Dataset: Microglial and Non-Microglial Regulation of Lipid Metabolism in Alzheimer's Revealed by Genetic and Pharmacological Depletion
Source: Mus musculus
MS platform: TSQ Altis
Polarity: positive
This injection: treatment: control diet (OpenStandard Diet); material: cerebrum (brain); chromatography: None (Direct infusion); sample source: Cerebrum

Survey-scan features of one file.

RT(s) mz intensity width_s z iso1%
341 961.0 2.5e5 5 - -
341 919.7 2.4e5 34 - -
341 989.7 2.4e5 30 - -
341 970.4 2.3e5 12 - -
341 918.9 2.2e5 25 - -
341 896.1 2.1e5 26 - -
341 933.7 2.1e5 335 - -
341 880.9 2.0e5 45 - -
341 673.9 2.6e5 6 - -
342 746.7 1.3e6 10 - -
342 748.3 6.3e5 34 - -
342 992.0 3.5e5 21 1 94
342 886.1 2.4e5 18 - -
343 901.1 2.5e5 10 - -
343 648.3 2.4e5 6 - -
343 940.7 2.4e5 28 - -
343 654.7 2.3e5 12 - -
343 921.3 2.2e5 37 - -
344 660.6 7.1e5 4 - -
344 917.7 3.9e5 4 - -
344 674.7 3.3e5 12 - -
344 899.1 3.1e5 13 - -
344 916.7 3.0e5 29 - -
344 651.8 2.6e5 10 - -
344 828.2 2.6e5 9 - -
344 627.1 2.3e5 8 - -
345 728.4 4.1e5 11 - -
345 951.8 3.6e5 12 - -
345 883.7 3.1e5 22 - -
345 903.6 2.6e5 26 - -
345 611.0 2.3e5 4 - -
345 879.5 2.2e5 6 - -
345 638.6 2.1e5 38 - -
345 645.3 3.9e5 9 - -
345 699.3 2.6e5 5 - -
345 663.2 2.4e5 7 - -
345 897.1 2.2e5 16 - -
345 985.6 2.0e5 6 - -
346 749.2 4.3e5 15 - -
346 871.9 3.2e5 16 - -
346 892.8 2.4e5 6 - -
346 944.8 2.4e5 324 - -
346 635.0 2.1e5 5 - -
346 867.4 2.0e5 19 - -
347 701.6 6.9e5 7 - -
347 920.7 4.1e5 33 1 62
347 623.4 3.0e5 13 - -
347 975.6 2.2e5 14 - -
347 957.5 2.0e5 7 - -
347 636.3 2.0e5 8 - -
348 970.0 4.1e5 14 - -
348 641.7 3.1e5 12 - -
348 641.4 3.1e5 27 - -
348 691.1 2.4e5 5 - -
348 908.6 2.3e5 9 - -
348 934.0 2.1e5 11 - -
349 662.6 2.5e5 44 - -
349 637.1 2.4e5 14 - -
349 894.7 2.3e5 12 - -
349 634.2 2.2e5 6 - -
349 936.5 2.2e5 27 - -
349 645.6 1.1e6 12 - -
349 644.5 4.2e5 19 - -
349 710.2 3.0e5 10 - -
349 719.4 2.7e5 9 - -
349 844.0 2.4e5 6 - -
349 985.3 2.3e5 9 - -
350 707.5 3.6e5 30 - -
350 924.4 2.9e5 8 - -
350 829.3 2.7e5 3 - -
350 983.9 2.4e5 13 - -
350 647.8 2.4e5 12 - -
351 777.7 9.9e5 8 - -
351 882.8 2.3e5 42 - -
352 634.6 4.1e5 6 - -
352 934.5 2.5e5 38 - -
353 654.7 4.7e5 5 - -
353 748.1 4.1e5 6 - -
353 942.4 2.4e5 10 - -
353 928.2 2.2e5 43 - -
354 853.6 6.2e5 6 - -
354 854.6 5.7e5 50 - -
354 748.8 4.1e5 4 - -
354 988.2 2.5e5 20 - -
354 873.1 2.5e5 26 - -
354 935.0 2.3e5 34 - -
354 975.2 2.0e5 14 - -
354 671.5 5.5e5 9 - -
354 935.5 5.0e5 4 - -
354 671.8 4.2e5 6 - -
355 912.8 2.6e5 44 - -
355 856.0 2.4e5 6 - -
355 909.0 2.2e5 13 - -
355 937.0 2.2e5 15 - -
355 935.7 2.2e5 26 - -
356 749.3 3.6e5 6 - -
356 726.1 2.4e5 8 - -
356 954.8 2.4e5 30 - -
356 989.9 2.2e5 10 - -
356 621.0 2.1e5 18 - -
